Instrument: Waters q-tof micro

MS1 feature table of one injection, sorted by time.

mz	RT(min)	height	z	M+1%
814.537	5.80	1.4e3	-	-
814.142	5.81	6.3e3	-	-
840.714	5.81	3.1e3	-	-
832.655	5.81	2.3e3	2	95
786.590	5.81	1.6e3	-	-
184.074	5.81	1.0e4	-	-
853.650	5.81	5.9e3	-	-
897.632	5.81	1.6e3	-	-
971.646	5.82	2.7e3	1	54
808.626	5.82	1.7e3	-	-
919.630	5.82	1.4e3	1	88
426.319	5.82	3.3e3	2	60
734.573	5.82	2.2e3	-	-
628.552	5.82	1.5e3	-	-
946.720	5.82	2.3e3	1	57
920.637	5.82	1.8e3	1	50
828.690	5.82	1.8e3	-	-
808.614	5.82	1.7e3	-	-
893.660	5.82	1.4e3	-	-
762.532	5.82	1.3e3	-	-
906.628	5.83	3.8e3	1	56
824.628	5.83	2.6e3	-	-
828.578	5.83	2.4e3	-	-
848.678	5.83	2.1e3	-	-
840.571	5.83	1.5e3	-	-
699.258	5.83	5.7e3	-	-
828.593	5.83	3.2e3	-	-
874.673	5.83	2.9e3	1	56
639.575	5.83	2.8e3	-	-
881.620	5.83	2.4e3	1	26
698.256	5.83	7.9e3	-	-
700.256	5.83	4.5e3	1	52
881.607	5.83	1.4e3	1	45
617.512	5.84	2.0e3	-	-
782.604	5.84	8.0e3	1	48
643.529	5.84	3.4e3	1	50
659.502	5.84	2.9e3	-	-
861.676	5.84	2.3e3	1	66
840.628	5.84	2.0e3	1	33
685.515	5.84	1.6e3	-	-
876.647	5.85	2.7e3	-	-
669.537	5.85	1.3e3	-	-
602.587	5.85	4.9e3	1	58
620.597	5.85	1.9e3	1	62
669.553	5.85	1.5e3	-	-
825.626	5.86	1.1e4	-	-
877.643	5.86	9.4e3	1	48
890.662	5.86	6.5e3	1	47
806.602	5.86	1.7e3	1	46
643.584	5.86	1.5e3	-	-
853.663	5.86	3.7e3	-	-
896.697	5.86	2.4e3	-	-
849.670	5.86	1.7e3	-	-
746.579	5.86	1.5e3	-	-
413.311	5.86	1.4e3	-	-
958.646	5.86	1.4e3	-	-
828.670	5.87	4.1e3	1	25
852.690	5.87	3.6e3	-	-
848.648	5.87	3.1e3	-	-
872.618	5.87	2.2e3	-	-
658.560	5.87	1.5e3	-	-
871.695	5.87	1.5e3	-	-
932.647	5.87	1.5e3	-	-
808.653	5.89	2.7e3	-	-
916.678	5.89	2.3e3	1	68
840.577	5.89	1.5e3	1	42
704.667	5.89	1.1e4	1	52
762.636	5.89	7.0e3	1	49
690.648	5.89	2.3e3	1	38
389.304	5.89	1.5e3	-	-
186.222	5.89	1.4e3	-	-
722.510	5.90	1.7e3	-	-
709.517	5.90	1.6e3	-	-
659.498	5.90	1.5e3	-	-
822.602	5.90	3.8e3	1	45
812.539	5.90	1.3e3	-	-
576.570	5.91	3.3e3	1	49
616.561	5.91	3.3e3	1	54
721.507	5.91	3.1e3	-	-
899.677	5.91	1.9e3	-	-
761.599	5.91	1.5e3	-	-
667.499	5.91	1.3e3	-	-
834.663	5.91	2.8e3	-	-
616.566	5.91	2.6e3	-	-
632.536	5.91	2.4e3	-	-
652.631	5.91	1.8e3	-	-
709.508	5.91	1.6e3	1	49
808.617	5.91	1.8e3	-	-
594.577	5.91	1.4e3	-	-
898.679	5.92	2.7e3	-	-
794.602	5.92	1.6e3	1	55
996.744	5.92	1.4e3	-	-
824.619	5.92	7.9e3	-	-
678.651	5.92	3.4e3	-	-
658.553	5.92	3.2e3	-	-
804.597	5.92	2.3e3	-	-
838.565	5.92	1.5e3	1	53
603.588	5.92	3.3e3	-	-
996.734	5.92	1.4e3	-	-
669.541	5.93	5.2e3	1	40
